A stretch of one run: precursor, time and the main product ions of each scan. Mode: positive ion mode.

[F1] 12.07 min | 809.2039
[116.053, 20]
[172.116, 61]
[173.118, 10]
[184.074, 38]
[285.033, 8]
[432.995, 9]
[434.992, 46]
[435.994, 17]
[436.991, 12]
[439.132, 100]
[440.138, 17]
[441.129, 47]
[442.135, 11]
[473.096, 11]

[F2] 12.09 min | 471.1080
[116.054, 31]
[167.072, 14]
[172.115, 46]
[196.123, 14]
[200.960, 15]
[216.107, 17]
[221.144, 15]
[245.230, 16]
[265.967, 15]
[368.987, 13]
[427.772, 14]
[432.989, 24]
[468.402, 16]
[471.106, 100]

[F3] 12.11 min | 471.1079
[116.054, 16]
[172.115, 61]
[174.106, 10]
[185.136, 10]
[217.962, 11]
[230.094, 15]
[285.179, 11]
[288.925, 10]
[302.151, 11]
[428.249, 13]
[432.986, 11]
[469.259, 11]
[469.298, 12]
[471.107, 100]

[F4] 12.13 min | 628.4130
[156.143, 16]
[159.040, 16]
[185.033, 17]
[248.162, 16]
[270.023, 16]
[296.895, 18]
[337.267, 15]
[338.280, 15]
[369.289, 15]
[383.219, 21]
[471.108, 26]
[492.890, 16]
[625.889, 16]
[628.406, 100]

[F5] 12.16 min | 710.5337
[104.105, 5]
[116.054, 21]
[117.061, 4]
[118.049, 3]
[172.116, 30]
[173.115, 7]
[226.951, 3]
[335.251, 5]
[383.216, 100]
[384.219, 27]
[385.214, 12]
[386.207, 3]
[633.335, 4]
[708.044, 4]

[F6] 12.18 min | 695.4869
[116.054, 12]
[172.115, 44]
[173.117, 17]
[184.073, 3]
[335.253, 21]
[336.252, 18]
[367.295, 3]
[383.216, 100]
[383.270, 5]
[384.216, 33]
[385.208, 12]
[447.829, 4]
[634.246, 3]
[637.679, 3]

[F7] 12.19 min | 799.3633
[116.055, 23]
[125.002, 15]
[140.143, 13]
[157.096, 11]
[172.116, 21]
[184.074, 100]
[334.247, 11]
[335.251, 29]
[383.204, 12]
[383.259, 11]
[439.130, 94]
[440.133, 33]
[441.129, 30]
[442.133, 18]

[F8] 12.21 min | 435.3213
[114.102, 12]
[157.099, 10]
[196.980, 12]
[208.969, 12]
[233.922, 12]
[339.224, 11]
[357.231, 14]
[364.847, 13]
[390.332, 12]
[405.112, 16]
[415.240, 11]
[417.319, 15]
[433.319, 14]
[435.317, 100]

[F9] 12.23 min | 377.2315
[49.910, 7]
[156.138, 100]
[157.141, 18]
[172.113, 15]
[304.907, 8]
[306.159, 8]
[327.654, 8]
[333.872, 7]
[344.900, 7]
[356.156, 9]
[363.332, 9]
[375.194, 7]
[375.246, 10]
[377.229, 14]

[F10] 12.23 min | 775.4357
[135.000, 2]
[136.115, 2]
[184.074, 13]
[319.215, 2]
[335.248, 3]
[378.250, 2]
[399.211, 100]
[399.289, 2]
[400.213, 29]
[401.204, 13]
[402.209, 7]
[517.825, 2]
[772.583, 4]
[773.590, 6]

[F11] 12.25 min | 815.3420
[116.054, 9]
[140.143, 8]
[172.117, 43]
[184.074, 71]
[185.079, 7]
[270.971, 7]
[382.058, 9]
[439.133, 100]
[440.134, 21]
[441.130, 53]
[442.134, 8]
[443.128, 8]
[812.606, 6]
[813.684, 28]

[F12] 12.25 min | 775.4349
[125.003, 13]
[136.116, 14]
[184.073, 54]
[370.368, 17]
[398.240, 16]
[399.211, 100]
[400.215, 24]
[401.210, 35]
[440.124, 13]
[450.266, 12]
[505.885, 14]
[713.408, 13]
[772.580, 16]
[773.572, 19]

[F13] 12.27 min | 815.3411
[116.053, 7]
[135.003, 4]
[140.141, 4]
[172.117, 36]
[184.074, 71]
[185.074, 4]
[269.012, 4]
[384.061, 4]
[439.132, 100]
[440.134, 16]
[441.131, 40]
[442.131, 8]
[473.112, 4]
[813.682, 20]

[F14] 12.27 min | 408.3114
[108.039, 12]
[165.113, 17]
[178.117, 17]
[184.071, 13]
[206.150, 21]
[221.174, 64]
[222.175, 17]
[236.163, 16]
[248.160, 16]
[250.177, 100]
[251.179, 39]
[266.171, 34]
[362.302, 25]
[406.294, 13]

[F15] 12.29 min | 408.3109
[150.090, 16]
[164.110, 16]
[184.074, 16]
[192.133, 16]
[206.152, 20]
[221.176, 50]
[222.182, 24]
[236.160, 17]
[250.179, 100]
[251.184, 25]
[266.173, 30]
[362.304, 26]
[406.289, 29]
[406.353, 19]

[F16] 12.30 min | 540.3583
[218.112, 16]
[232.873, 16]
[256.275, 16]
[268.084, 14]
[284.298, 16]
[293.885, 16]
[311.289, 24]
[415.297, 14]
[430.935, 23]
[458.769, 16]
[472.911, 20]
[500.960, 15]
[537.581, 15]
[540.352, 100]

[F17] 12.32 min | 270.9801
[109.107, 86]
[120.090, 79]
[132.081, 84]
[135.001, 78]
[143.085, 84]
[157.897, 92]
[158.960, 100]
[159.967, 78]
[187.150, 94]
[201.161, 65]
[203.179, 86]
[217.196, 71]
[229.225, 83]
[256.100, 68]

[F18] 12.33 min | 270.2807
[75.031, 6]
[131.083, 8]
[135.001, 5]
[138.005, 9]
[139.885, 8]
[152.002, 10]
[155.109, 14]
[157.099, 9]
[161.127, 7]
[213.229, 5]
[215.218, 6]
[223.167, 8]
[248.874, 7]
[270.278, 100]

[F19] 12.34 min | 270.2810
[128.063, 9]
[132.986, 7]
[134.078, 9]
[134.999, 8]
[149.135, 12]
[158.957, 8]
[191.180, 7]
[203.891, 6]
[228.187, 9]
[229.219, 10]
[254.248, 8]
[270.279, 100]

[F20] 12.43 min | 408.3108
[108.039, 16]
[135.004, 15]
[178.117, 15]
[184.074, 65]
[206.148, 15]
[220.164, 21]
[221.175, 66]
[222.177, 32]
[236.163, 16]
[250.176, 100]
[251.178, 30]
[264.268, 23]
[266.169, 41]
[362.304, 26]

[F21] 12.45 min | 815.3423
[116.053, 10]
[140.143, 6]
[172.115, 40]
[173.119, 5]
[184.074, 56]
[185.076, 7]
[234.036, 3]
[382.063, 5]
[439.132, 100]
[440.134, 26]
[441.130, 49]
[442.132, 10]
[471.107, 3]
[813.686, 10]

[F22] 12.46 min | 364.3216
[142.013, 6]
[151.149, 5]
[158.972, 7]
[168.000, 6]
[184.077, 13]
[184.985, 9]
[226.951, 7]
[264.269, 14]
[306.271, 10]
[321.188, 7]
[348.175, 8]
[353.813, 8]
[362.240, 6]
[364.317, 100]

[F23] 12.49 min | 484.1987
[135.007, 10]
[172.118, 21]
[287.031, 11]
[288.028, 14]
[396.148, 14]
[424.136, 22]
[440.134, 24]
[441.130, 100]
[441.204, 10]
[442.135, 44]
[443.127, 22]
[482.299, 10]
[482.334, 16]
[484.195, 14]

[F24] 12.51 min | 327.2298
[107.085, 67]
[109.105, 55]
[155.886, 50]
[168.149, 62]
[195.171, 47]
[227.193, 58]
[238.173, 55]
[267.261, 37]
[281.087, 46]
[284.299, 33]
[286.310, 100]
[287.310, 45]
[311.300, 53]
[325.213, 41]

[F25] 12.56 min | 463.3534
[147.079, 10]
[158.967, 9]
[162.946, 9]
[172.108, 9]
[179.182, 11]
[261.021, 12]
[295.200, 10]
[336.168, 11]
[341.303, 12]
[388.169, 10]
[403.324, 9]
[435.300, 11]
[444.319, 11]
[463.348, 100]

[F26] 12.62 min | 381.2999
[109.101, 5]
[125.003, 7]
[125.126, 6]
[167.989, 5]
[186.977, 5]
[189.001, 5]
[190.100, 7]
[332.211, 5]
[338.327, 6]
[347.374, 5]
[363.268, 6]
[365.361, 6]
[379.149, 6]
[381.296, 100]

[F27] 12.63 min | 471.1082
[105.904, 12]
[116.053, 26]
[135.011, 9]
[172.114, 38]
[180.147, 10]
[189.138, 10]
[200.954, 10]
[227.109, 10]
[307.163, 10]
[313.195, 11]
[415.192, 10]
[432.179, 12]
[469.347, 10]
[471.105, 100]

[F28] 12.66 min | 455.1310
[116.052, 22]
[156.137, 10]
[157.141, 9]
[172.113, 36]
[173.080, 9]
[311.321, 10]
[415.189, 100]
[416.192, 29]
[416.267, 10]
[417.214, 11]
[419.338, 10]
[452.424, 10]
[452.510, 14]
[455.125, 32]

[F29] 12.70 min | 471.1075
[116.055, 14]
[118.051, 14]
[172.114, 55]
[174.120, 12]
[176.038, 12]
[184.187, 13]
[194.938, 13]
[200.954, 15]
[208.078, 11]
[377.244, 14]
[438.799, 12]
[451.314, 12]
[468.458, 17]
[471.104, 100]

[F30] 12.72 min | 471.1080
[73.967, 8]
[116.052, 26]
[125.103, 8]
[172.117, 34]
[200.952, 23]
[217.114, 8]
[218.012, 11]
[287.020, 9]
[313.301, 9]
[378.048, 8]
[380.385, 8]
[404.341, 8]
[468.468, 12]
[471.101, 100]

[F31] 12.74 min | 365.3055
[125.145, 9]
[147.115, 8]
[181.046, 10]
[184.077, 10]
[202.971, 9]
[226.959, 8]
[255.212, 9]
[264.266, 7]
[319.261, 10]
[350.202, 9]
[357.796, 10]
[363.210, 8]
[363.279, 7]
[365.302, 100]

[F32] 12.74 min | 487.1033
[116.052, 15]
[156.139, 100]
[157.142, 27]
[200.952, 15]
[319.069, 15]
[423.157, 43]
[426.159, 17]
[445.339, 15]
[448.148, 14]
[484.478, 20]
[485.386, 27]
[485.452, 19]
[485.480, 15]
[487.098, 19]

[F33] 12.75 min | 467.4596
[102.091, 13]
[159.118, 16]
[164.944, 13]
[175.155, 14]
[183.185, 15]
[184.890, 19]
[201.197, 29]
[266.285, 13]
[311.015, 14]
[312.287, 17]
[423.321, 14]
[464.451, 16]
[465.429, 14]
[467.455, 100]

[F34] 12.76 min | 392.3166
[104.099, 11]
[162.943, 10]
[172.115, 10]
[198.141, 11]
[304.160, 8]
[310.317, 10]
[320.350, 10]
[331.190, 11]
[351.298, 9]
[368.024, 9]
[371.257, 9]
[372.270, 14]
[380.281, 8]
[392.312, 100]

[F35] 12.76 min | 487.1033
[106.074, 17]
[150.129, 13]
[156.138, 25]
[172.121, 15]
[199.150, 15]
[227.178, 13]
[247.172, 17]
[295.980, 15]
[446.326, 15]
[471.348, 13]
[484.475, 14]
[485.126, 16]
[485.377, 100]
[487.098, 17]

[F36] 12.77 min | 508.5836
[116.051, 11]
[130.155, 11]
[198.962, 12]
[244.999, 12]
[266.191, 12]
[271.074, 12]
[285.256, 18]
[374.944, 13]
[383.906, 13]
[422.343, 13]
[463.339, 12]
[504.426, 12]
[505.499, 13]
[508.581, 100]

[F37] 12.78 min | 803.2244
[146.982, 8]
[184.073, 100]
[185.073, 11]
[186.082, 10]
[270.978, 10]
[415.186, 7]
[422.355, 8]
[430.912, 8]
[744.500, 7]
[748.639, 8]
[756.566, 7]
[800.602, 8]
[801.680, 33]
[803.216, 25]

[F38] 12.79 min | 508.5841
[118.047, 11]
[128.140, 9]
[184.079, 9]
[191.182, 9]
[232.108, 10]
[256.294, 11]
[265.964, 9]
[308.902, 9]
[442.249, 9]
[465.382, 9]
[471.113, 11]
[471.361, 11]
[482.355, 9]
[508.580, 100]

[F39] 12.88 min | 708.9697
[184.074, 73]
[186.078, 22]
[216.077, 18]
[356.295, 21]
[356.351, 54]
[378.332, 37]
[379.337, 32]
[609.320, 18]
[705.578, 86]
[706.242, 24]
[706.513, 26]
[706.557, 29]
[706.721, 37]
[708.962, 100]

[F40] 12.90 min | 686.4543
[129.059, 7]
[150.131, 11]
[184.075, 6]
[228.974, 7]
[355.277, 6]
[431.152, 6]
[554.397, 8]
[582.802, 7]
[617.534, 6]
[620.537, 7]
[683.950, 9]
[684.589, 9]
[684.643, 7]
[686.455, 100]

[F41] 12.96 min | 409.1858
[116.055, 20]
[117.056, 2]
[128.141, 1]
[135.006, 2]
[172.117, 100]
[173.120, 12]
[174.114, 6]
[175.115, 2]
[184.074, 5]
[204.089, 25]
[205.095, 3]
[206.082, 4]
[264.270, 3]
[398.343, 2]

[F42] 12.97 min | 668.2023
[116.052, 6]
[172.115, 7]
[263.064, 6]
[311.295, 7]
[312.297, 7]
[462.116, 12]
[463.111, 6]
[464.110, 100]
[465.114, 27]
[466.109, 28]
[467.108, 6]
[665.436, 5]
[665.948, 5]
[666.641, 13]

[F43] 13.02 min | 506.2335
[116.054, 9]
[156.132, 9]
[172.114, 19]
[172.989, 8]
[282.279, 8]
[296.148, 10]
[302.134, 9]
[304.157, 9]
[341.115, 8]
[463.380, 7]
[491.323, 9]
[503.453, 9]
[504.446, 55]
[506.229, 100]

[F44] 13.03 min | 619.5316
[289.946, 18]
[351.963, 23]
[411.987, 18]
[413.977, 14]
[415.968, 14]
[477.990, 17]
[540.005, 32]
[558.019, 17]
[616.572, 18]
[617.303, 29]
[617.510, 17]
[617.546, 15]
[617.587, 18]
[619.525, 100]

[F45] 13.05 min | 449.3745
[119.094, 6]
[167.993, 18]
[168.997, 12]
[171.115, 7]
[222.202, 8]
[226.946, 6]
[310.311, 17]
[351.339, 6]
[360.183, 7]
[384.340, 6]
[387.326, 7]
[447.323, 8]
[447.371, 6]
[449.371, 100]

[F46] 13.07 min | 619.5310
[323.255, 12]
[324.257, 5]
[331.954, 10]
[393.973, 7]
[394.968, 8]
[413.977, 7]
[455.988, 8]
[475.989, 5]
[476.014, 9]
[477.985, 14]
[540.003, 17]
[616.565, 8]
[617.504, 11]
[619.526, 100]

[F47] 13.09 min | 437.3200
[172.113, 18]
[184.076, 9]
[196.114, 16]
[271.248, 11]
[287.236, 9]
[310.312, 21]
[311.308, 12]
[330.174, 9]
[351.298, 8]
[381.299, 8]
[394.318, 9]
[404.339, 9]
[435.357, 11]
[437.316, 100]

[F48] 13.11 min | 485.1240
[116.052, 15]
[129.992, 5]
[131.117, 5]
[150.128, 14]
[172.115, 23]
[186.129, 20]
[265.957, 5]
[283.286, 6]
[300.050, 7]
[405.749, 6]
[463.282, 5]
[482.463, 5]
[483.362, 9]
[485.123, 100]

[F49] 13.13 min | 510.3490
[135.004, 4]
[172.116, 4]
[256.265, 3]
[288.235, 3]
[324.040, 3]
[327.165, 3]
[413.369, 3]
[444.135, 3]
[465.100, 3]
[508.063, 3]
[508.318, 3]
[508.486, 4]
[508.579, 69]
[510.345, 100]

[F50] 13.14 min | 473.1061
[116.052, 35]
[117.057, 5]
[128.143, 5]
[135.004, 9]
[172.115, 30]
[173.118, 8]
[174.115, 5]
[200.952, 19]
[286.041, 6]
[471.103, 100]
[471.246, 24]
[471.327, 6]
[471.368, 7]
[473.104, 82]

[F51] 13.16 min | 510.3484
[150.129, 4]
[172.115, 4]
[174.119, 4]
[237.138, 4]
[257.309, 3]
[270.307, 4]
[282.322, 4]
[338.341, 3]
[350.303, 4]
[471.106, 6]
[507.883, 4]
[508.359, 6]
[508.581, 100]
[510.342, 44]

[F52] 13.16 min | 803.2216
[150.129, 35]
[184.073, 77]
[185.074, 21]
[200.956, 20]
[413.393, 17]
[471.099, 50]
[472.098, 17]
[472.906, 17]
[473.107, 25]
[603.538, 17]
[800.603, 18]
[801.577, 33]
[801.689, 73]
[803.223, 100]

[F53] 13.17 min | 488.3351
[115.086, 5]
[172.118, 5]
[193.158, 5]
[200.972, 6]
[216.925, 9]
[240.191, 5]
[270.969, 5]
[283.323, 5]
[445.339, 5]
[447.349, 5]
[485.131, 5]
[486.138, 5]
[486.407, 5]
[488.331, 100]

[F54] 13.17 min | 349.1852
[135.006, 7]
[150.130, 8]
[166.060, 5]
[184.070, 8]
[184.982, 6]
[206.923, 7]
[262.103, 6]
[264.263, 6]
[335.296, 7]
[347.122, 6]
[347.307, 8]
[349.182, 100]

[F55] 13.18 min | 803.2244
[184.072, 100]
[226.945, 21]
[270.981, 18]
[336.930, 15]
[338.979, 16]
[460.651, 17]
[471.106, 24]
[473.095, 26]
[799.676, 16]
[800.585, 15]
[800.663, 27]
[801.624, 15]
[801.685, 21]
[803.219, 68]

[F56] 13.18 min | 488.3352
[207.129, 6]
[218.918, 6]
[226.949, 12]
[283.209, 7]
[335.292, 6]
[352.313, 7]
[424.337, 6]
[445.341, 6]
[450.288, 6]
[458.198, 6]
[471.443, 6]
[485.365, 6]
[486.417, 11]
[488.328, 100]

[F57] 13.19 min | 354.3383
[148.938, 12]
[184.078, 25]
[185.074, 9]
[212.149, 8]
[216.922, 10]
[226.950, 10]
[264.268, 11]
[287.023, 14]
[289.802, 8]
[314.286, 8]
[331.267, 10]
[331.300, 12]
[352.306, 11]
[354.335, 100]

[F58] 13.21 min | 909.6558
[106.968, 9]
[172.115, 10]
[226.953, 20]
[443.945, 10]
[493.347, 12]
[493.386, 15]
[494.564, 29]
[495.311, 18]
[496.290, 9]
[497.301, 10]
[599.510, 13]
[656.506, 9]
[832.563, 9]
[909.647, 100]

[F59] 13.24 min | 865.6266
[150.127, 6]
[266.038, 6]
[390.371, 6]
[393.296, 31]
[394.299, 16]
[447.391, 6]
[453.236, 8]
[493.321, 8]
[494.568, 26]
[495.297, 35]
[495.572, 16]
[496.300, 15]
[861.662, 12]
[865.623, 100]

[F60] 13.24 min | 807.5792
[125.001, 1]
[146.983, 2]
[150.128, 6]
[184.074, 13]
[393.297, 100]
[394.300, 28]
[395.303, 5]
[413.266, 7]
[414.270, 5]
[437.265, 20]
[438.270, 7]
[473.322, 1]
[803.554, 2]
[803.881, 2]

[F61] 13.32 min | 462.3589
[128.138, 58]
[135.006, 66]
[150.127, 97]
[151.125, 85]
[158.969, 68]
[167.106, 60]
[172.116, 56]
[200.954, 60]
[260.941, 73]
[270.987, 60]
[303.075, 61]
[459.328, 100]
[460.323, 60]
[460.402, 57]

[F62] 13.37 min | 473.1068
[116.053, 28]
[118.051, 3]
[140.146, 4]
[172.115, 33]
[173.118, 6]
[200.952, 4]
[270.978, 10]
[286.032, 4]
[288.034, 5]
[470.467, 4]
[471.105, 96]
[471.245, 13]
[471.328, 6]
[473.104, 100]

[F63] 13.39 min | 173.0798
[135.110, 10]
[148.979, 5]
[158.093, 9]
[159.105, 13]
[173.078, 100]

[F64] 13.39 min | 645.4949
[150.129, 6]
[151.129, 3]
[172.113, 4]
[226.943, 2]
[237.111, 2]
[266.175, 2]
[334.300, 3]
[533.236, 2]
[587.415, 2]
[642.592, 4]
[643.433, 5]
[643.580, 3]
[643.912, 3]
[645.490, 100]

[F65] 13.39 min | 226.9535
[109.100, 52]
[111.115, 49]
[130.069, 38]
[145.952, 64]
[158.963, 100]
[161.967, 38]
[167.147, 46]
[169.149, 36]
[181.110, 39]
[184.098, 33]
[185.102, 44]
[197.013, 35]
[225.119, 49]
[225.205, 66]

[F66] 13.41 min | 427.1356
[116.052, 28]
[128.144, 100]
[129.148, 13]
[135.075, 6]
[136.111, 7]
[172.114, 41]
[176.054, 5]
[204.084, 12]
[204.113, 6]
[254.072, 7]
[285.029, 9]
[318.010, 16]
[394.151, 18]
[396.147, 5]

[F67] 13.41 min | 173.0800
[139.986, 13]
[158.093, 11]
[159.085, 11]
[160.096, 12]
[173.078, 100]

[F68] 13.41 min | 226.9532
[111.114, 100]
[112.927, 71]
[115.965, 58]
[128.156, 69]
[158.969, 82]
[167.059, 46]
[170.090, 43]
[181.097, 71]
[184.203, 60]
[186.988, 69]
[197.111, 54]
[202.971, 61]
[208.188, 92]
[225.137, 49]

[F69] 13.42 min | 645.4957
[136.111, 8]
[141.163, 8]
[150.131, 11]
[208.122, 9]
[217.099, 7]
[542.491, 7]
[565.740, 7]
[602.551, 7]
[641.737, 9]
[642.602, 10]
[643.424, 19]
[643.586, 19]
[643.928, 8]
[645.490, 100]

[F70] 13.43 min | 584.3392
[150.132, 7]
[156.138, 10]
[172.115, 9]
[184.114, 5]
[268.078, 13]
[269.083, 5]
[282.282, 9]
[363.242, 9]
[395.215, 12]
[455.186, 8]
[456.183, 8]
[457.173, 6]
[582.403, 10]
[584.332, 100]

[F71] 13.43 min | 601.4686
[122.099, 9]
[135.004, 7]
[150.128, 27]
[151.131, 13]
[199.117, 9]
[285.232, 7]
[317.191, 7]
[440.144, 7]
[556.547, 9]
[559.568, 13]
[599.494, 16]
[599.503, 10]
[599.538, 8]
[601.467, 100]

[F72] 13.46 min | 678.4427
[150.127, 38]
[184.070, 9]
[264.285, 9]
[406.953, 10]
[463.302, 32]
[464.306, 15]
[470.105, 10]
[489.316, 45]
[537.524, 23]
[616.439, 9]
[675.555, 15]
[676.506, 11]
[676.665, 19]
[678.437, 100]

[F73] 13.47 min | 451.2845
[175.150, 6]
[283.270, 6]
[283.293, 6]
[291.142, 7]
[298.860, 7]
[302.670, 5]
[316.196, 5]
[316.986, 7]
[319.991, 6]
[407.326, 5]
[407.370, 6]
[449.349, 9]
[449.419, 7]
[451.280, 100]

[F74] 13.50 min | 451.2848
[117.052, 11]
[172.115, 12]
[173.041, 11]
[177.046, 10]
[193.059, 10]
[198.132, 9]
[207.118, 9]
[310.342, 11]
[325.059, 9]
[381.299, 10]
[393.220, 11]
[412.122, 35]
[449.336, 29]
[451.283, 100]

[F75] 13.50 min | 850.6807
[136.118, 6]
[146.982, 5]
[172.114, 11]
[215.063, 6]
[341.023, 6]
[442.300, 6]
[534.040, 9]
[536.032, 10]
[599.492, 6]
[670.610, 10]
[782.578, 8]
[847.552, 6]
[848.581, 6]
[850.669, 100]

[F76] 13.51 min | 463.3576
[135.008, 10]
[158.967, 12]
[175.116, 9]
[191.172, 10]
[206.048, 10]
[242.285, 28]
[256.272, 11]
[399.357, 9]
[419.329, 10]
[443.322, 11]
[460.320, 15]
[460.377, 10]
[461.337, 79]
[463.356, 100]

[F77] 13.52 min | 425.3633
[138.045, 6]
[171.000, 6]
[172.117, 9]
[220.118, 13]
[255.209, 7]
[271.030, 6]
[279.115, 8]
[288.034, 16]
[312.298, 6]
[326.201, 9]
[383.149, 6]
[422.401, 6]
[423.355, 6]
[425.360, 100]

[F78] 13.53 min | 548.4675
[150.128, 23]
[151.129, 25]
[211.156, 13]
[260.079, 14]
[268.026, 12]
[290.263, 12]
[298.347, 17]
[323.255, 14]
[342.022, 29]
[509.311, 20]
[545.370, 17]
[545.459, 15]
[546.501, 27]
[548.463, 100]

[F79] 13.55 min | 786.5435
[122.096, 5]
[124.999, 6]
[151.135, 6]
[162.999, 5]
[184.074, 37]
[185.078, 8]
[253.193, 5]
[365.131, 7]
[406.363, 13]
[599.496, 5]
[723.493, 6]
[782.561, 13]
[783.573, 15]
[786.539, 100]

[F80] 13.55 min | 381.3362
[100.074, 14]
[136.934, 21]
[157.071, 13]
[211.150, 15]
[264.262, 16]
[265.146, 15]
[295.145, 15]
[349.885, 12]
[366.378, 26]
[367.352, 25]
[379.194, 13]
[379.237, 17]
[379.305, 21]
[381.334, 100]

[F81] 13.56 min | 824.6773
[150.126, 14]
[217.107, 13]
[264.268, 17]
[315.159, 17]
[406.363, 25]
[407.365, 13]
[441.295, 100]
[442.300, 29]
[443.304, 13]
[473.108, 11]
[551.495, 11]
[756.542, 11]
[810.676, 14]
[822.566, 14]

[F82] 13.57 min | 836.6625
[173.080, 37]
[184.074, 60]
[264.282, 11]
[418.422, 10]
[441.297, 11]
[477.392, 12]
[517.408, 11]
[566.883, 9]
[653.610, 9]
[774.578, 10]
[832.587, 10]
[833.611, 9]
[834.559, 11]
[836.658, 100]

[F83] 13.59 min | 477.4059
[116.055, 4]
[118.044, 4]
[129.149, 4]
[172.118, 6]
[174.106, 4]
[256.262, 4]
[431.336, 4]
[474.110, 5]
[475.102, 29]
[475.210, 4]
[475.323, 11]
[475.382, 5]
[475.416, 6]
[477.403, 100]

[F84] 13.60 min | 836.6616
[146.982, 6]
[173.080, 6]
[184.074, 35]
[185.073, 8]
[247.169, 7]
[339.151, 6]
[375.245, 7]
[441.292, 6]
[465.296, 7]
[833.490, 9]
[833.624, 7]
[834.592, 9]
[834.811, 6]
[836.658, 100]

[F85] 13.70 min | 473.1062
[116.052, 18]
[172.117, 88]
[173.120, 39]
[186.131, 23]
[191.109, 18]
[200.951, 21]
[270.978, 21]
[358.319, 19]
[388.200, 21]
[430.310, 20]
[470.477, 27]
[471.105, 82]
[471.383, 18]
[473.100, 100]

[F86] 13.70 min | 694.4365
[150.127, 19]
[156.138, 19]
[368.069, 15]
[393.110, 17]
[398.160, 15]
[424.139, 100]
[425.142, 42]
[426.136, 21]
[505.988, 13]
[691.478, 14]
[691.541, 16]
[692.096, 22]
[692.454, 30]
[694.430, 50]

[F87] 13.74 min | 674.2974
[150.130, 20]
[156.141, 31]
[172.117, 20]
[210.092, 15]
[282.094, 40]
[314.069, 40]
[316.066, 12]
[346.049, 11]
[468.104, 12]
[469.117, 12]
[671.616, 16]
[672.190, 13]
[672.624, 19]
[674.293, 100]

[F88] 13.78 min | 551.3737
[150.128, 100]
[157.101, 41]
[172.124, 41]
[173.117, 39]
[307.292, 38]
[310.318, 37]
[344.897, 36]
[494.386, 41]
[513.426, 44]
[548.426, 53]
[548.517, 77]
[549.301, 44]
[549.387, 39]
[549.542, 40]

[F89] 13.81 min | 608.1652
[135.103, 22]
[150.129, 100]
[151.130, 64]
[196.137, 14]
[200.949, 19]
[254.173, 14]
[310.306, 22]
[472.901, 14]
[569.485, 16]
[588.617, 15]
[605.592, 17]
[606.411, 14]
[606.596, 32]
[608.163, 16]

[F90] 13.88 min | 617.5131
[136.112, 26]
[150.127, 76]
[156.139, 21]
[173.082, 22]
[173.125, 23]
[206.111, 20]
[209.067, 23]
[274.882, 21]
[357.209, 21]
[438.290, 31]
[614.610, 21]
[615.469, 100]
[615.580, 22]
[617.508, 83]

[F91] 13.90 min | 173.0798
[135.089, 8]
[150.974, 10]
[158.113, 10]
[159.093, 6]
[160.098, 5]
[173.079, 100]

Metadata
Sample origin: Streptococcus mutans
MS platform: maXis
Preparation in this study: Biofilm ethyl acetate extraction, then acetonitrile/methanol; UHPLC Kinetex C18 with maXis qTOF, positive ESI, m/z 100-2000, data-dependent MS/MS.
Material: biofilm extract
Dataset: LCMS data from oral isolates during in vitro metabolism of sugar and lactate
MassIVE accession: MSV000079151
